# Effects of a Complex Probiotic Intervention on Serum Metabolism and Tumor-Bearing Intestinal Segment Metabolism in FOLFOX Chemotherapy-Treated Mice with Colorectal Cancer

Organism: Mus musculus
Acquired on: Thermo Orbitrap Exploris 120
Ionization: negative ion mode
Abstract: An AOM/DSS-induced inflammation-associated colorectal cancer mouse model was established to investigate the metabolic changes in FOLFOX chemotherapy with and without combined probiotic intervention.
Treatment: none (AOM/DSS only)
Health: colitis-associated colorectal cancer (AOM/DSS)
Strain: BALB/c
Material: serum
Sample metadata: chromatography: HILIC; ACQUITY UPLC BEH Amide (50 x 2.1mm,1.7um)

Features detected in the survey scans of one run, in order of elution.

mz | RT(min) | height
245.083 | 2.19 | 1.2e5
596.355 | 2.19 | 1.0e5
99.008 | 2.19 | 8.4e4
230.996 | 2.19 | 8.3e4
286.034 | 2.19 | 7.1e4
102.056 | 2.19 | 7.0e4
142.020 | 2.19 | 6.7e4
160.061 | 2.19 | 6.5e4
249.987 | 2.19 | 4.7e4
298.246 | 2.19 | 4.5e4
156.066 | 2.19 | 4.4e4
143.071 | 2.19 | 4.3e4
295.263 | 2.19 | 3.1e4
586.276 | 2.19 | 2.9e4
437.289 | 2.19 | 2.9e4
189.040 | 2.20 | 1.1e6
496.303 | 2.20 | 8.5e5
287.057 | 2.20 | 3.1e5
231.067 | 2.20 | 7.7e4
635.282 | 2.20 | 7.0e4
182.988 | 2.20 | 5.7e4
237.185 | 2.20 | 5.1e4
255.159 | 2.21 | 5.0e5
257.175 | 2.21 | 3.1e5
246.991 | 2.21 | 3.0e5
302.054 | 2.21 | 2.3e5
277.111 | 2.21 | 1.9e5
163.840 | 2.21 | 8.1e4
192.856 | 2.21 | 6.3e4
157.011 | 2.21 | 5.9e4
154.947 | 2.21 | 2.8e4
209.948 | 2.23 | 6.6e5
556.324 | 2.23 | 2.4e5
127.001 | 2.23 | 1.7e5
144.012 | 2.23 | 5.2e4
187.027 | 2.23 | 4.5e4
453.284 | 2.23 | 4.4e4
171.831 | 2.23 | 3.2e4
263.113 | 2.24 | 4.5e5
165.076 | 2.24 | 1.3e5
263.094 | 2.24 | 1.2e5
117.055 | 2.24 | 1.1e5
167.836 | 2.24 | 3.4e4
120.020 | 2.24 | 3.0e4
215.072 | 2.25 | 1.5e6
214.076 | 2.25 | 3.7e5
540.329 | 2.25 | 1.2e5
243.898 | 2.25 | 1.1e5
188.971 | 2.25 | 6.7e4
284.124 | 2.25 | 6.0e4
564.329 | 2.25 | 5.9e4
187.009 | 2.25 | 5.1e4
171.946 | 2.25 | 5.1e4
225.185 | 2.25 | 3.9e4
747.564 | 2.25 | 3.5e4
293.211 | 2.25 | 2.5e4
242.077 | 2.26 | 7.2e5
202.987 | 2.26 | 1.9e5
153.030 | 2.26 | 1.7e5
188.092 | 2.26 | 1.4e5
158.118 | 2.26 | 9.0e4
802.558 | 2.26 | 7.2e4
288.083 | 2.26 | 6.6e4
355.075 | 2.26 | 5.3e4
278.054 | 2.26 | 4.3e4
302.098 | 2.26 | 4.2e4
385.997 | 2.26 | 4.2e4
285.170 | 2.26 | 4.0e4
189.113 | 2.26 | 3.8e4
207.050 | 2.26 | 3.4e4
319.154 | 2.26 | 3.3e4
619.287 | 2.26 | 3.0e4
569.364 | 2.26 | 2.3e4
327.253 | 2.26 | 2.2e4
306.057 | 2.28 | 1.9e6
328.039 | 2.28 | 7.4e5
269.066 | 2.28 | 5.0e5
344.013 | 2.28 | 1.6e5
301.020 | 2.28 | 1.4e5
253.144 | 2.28 | 1.3e5
487.131 | 2.28 | 1.2e5
183.041 | 2.28 | 9.8e4
265.043 | 2.28 | 6.4e4
509.112 | 2.28 | 6.1e4
316.994 | 2.28 | 5.3e4
350.064 | 2.28 | 5.2e4
244.058 | 2.28 | 4.5e4
303.017 | 2.28 | 4.2e4
115.076 | 2.28 | 3.1e4
331.032 | 2.28 | 2.7e4
163.014 | 2.28 | 2.3e4
249.185 | 2.29 | 7.2e4
570.376 | 2.29 | 6.0e4
130.014 | 2.29 | 2.2e4
816.574 | 2.30 | 1.4e5
393.263 | 2.30 | 1.1e5
190.858 | 2.30 | 9.4e4
818.587 | 2.30 | 6.6e4
840.574 | 2.30 | 5.3e4
346.140 | 2.30 | 5.3e4
